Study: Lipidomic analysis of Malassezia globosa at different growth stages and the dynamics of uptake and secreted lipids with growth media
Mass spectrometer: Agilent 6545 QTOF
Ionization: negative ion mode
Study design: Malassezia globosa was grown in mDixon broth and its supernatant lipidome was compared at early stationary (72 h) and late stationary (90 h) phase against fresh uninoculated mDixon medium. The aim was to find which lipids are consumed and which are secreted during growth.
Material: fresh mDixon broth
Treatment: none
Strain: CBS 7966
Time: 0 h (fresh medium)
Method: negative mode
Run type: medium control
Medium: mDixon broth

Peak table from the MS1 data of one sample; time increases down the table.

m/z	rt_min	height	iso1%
471.383	15.15	1.3e3	-
1087.130	15.15	1.3e3	72
335.013	15.15	1.1e3	-
202.000	15.16	2.7e3	-
202.998	15.16	2.6e3	-
218.013	15.16	1.1e3	-
284.268	15.16	1.2e3	-
102.005	15.16	1.1e3	-
311.170	15.17	2.6e3	-
746.615	15.17	1.7e3	-
118.996	15.17	1.2e3	-
275.020	15.17	1.1e3	-
415.325	15.18	1.4e3	-
1086.131	15.18	1.2e3	-
529.323	15.18	1.2e3	-
443.351	15.18	1.1e3	-
132.013	15.18	2.3e3	-
265.149	15.18	1.5e3	-
231.013	15.18	1.1e3	-
176.020	15.18	1.0e3	-
339.201	15.19	2.5e3	-
201.022	15.19	2.2e3	-
417.324	15.20	2.2e3	-
239.060	15.20	1.0e3	-
156.014	15.21	1.5e3	-
105.017	15.22	1.5e3	-
175.873	15.22	1.3e3	-
513.329	15.23	1.5e3	-
247.025	15.24	1.5e3	-
147.009	15.25	2.6e3	-
206.016	15.25	1.3e3	-
935.113	15.26	1.3e3	-
176.004	15.26	1.2e3	-
161.005	15.26	1.4e3	-
160.010	15.26	1.0e3	-
1029.162	15.27	1.6e3	-
1025.163	15.27	3.2e3	-
177.016	15.29	1.4e3	-
192.016	15.29	1.2e3	-
129.021	15.30	2.2e3	-
112.007	15.31	1.5e3	-
202.002	15.33	1.1e3	-
207.012	15.34	1.5e3	-
517.322	15.34	1.4e3	-
159.022	15.35	1.1e3	-
129.005	15.36	1.2e3	-
142.924	15.36	1.2e3	-
116.026	15.38	1.1e3	-
145.016	15.38	1.1e3	-
104.997	15.39	2.0e3	-
247.025	15.39	1.3e3	-
177.003	15.41	1.2e3	-
112.007	15.41	1.4e3	-
337.207	15.41	1.1e3	-
128.002	15.42	1.2e3	-
231.012	15.43	1.1e3	-
174.025	15.44	1.8e3	-
111.010	15.44	1.1e3	-
246.065	15.47	1.5e3	-
503.322	15.48	1.3e3	-
145.049	15.51	1.4e3	-
529.321	15.51	1.2e3	-
159.021	15.51	1.1e3	-
220.028	15.53	1.2e3	-
128.999	15.54	1.5e3	-
532.318	15.54	1.2e3	-
163.003	15.56	1.1e3	-
558.333	15.57	1.4e3	-
132.868	15.59	1.9e3	-
182.989	15.59	1.5e3	-
1079.190	15.59	1.0e3	-
219.029	15.61	1.3e3	-
1028.191	15.61	2.8e3	91
107.025	15.61	1.1e3	-
967.196	15.62	1.8e3	61
965.196	15.62	1.8e3	-
218.013	15.62	1.3e3	-
879.143	15.62	1.6e3	-
175.020	15.62	1.4e3	-
223.028	15.63	1.3e3	-
160.009	15.65	1.1e3	-
313.079	15.66	1.3e3	-
1241.281	15.66	1.2e3	-
109.041	15.66	1.0e3	-
239.060	15.67	1.8e3	-
532.316	15.67	1.6e3	29
1243.281	15.67	1.6e3	48
281.249	15.67	1.0e3	-
170.833	15.68	1.8e3	-
177.002	15.68	1.6e3	-
1242.282	15.68	1.4e3	-
231.013	15.68	1.0e3	-
221.009	15.72	1.1e3	-
1084.278	15.74	1.0e3	98
1184.277	15.75	1.2e3	-
529.324	15.75	1.1e3	-
1152.267	15.75	1.9e3	-
1181.280	15.75	1.7e3	-
1182.278	15.77	1.5e3	109
219.028	15.79	1.3e3	-
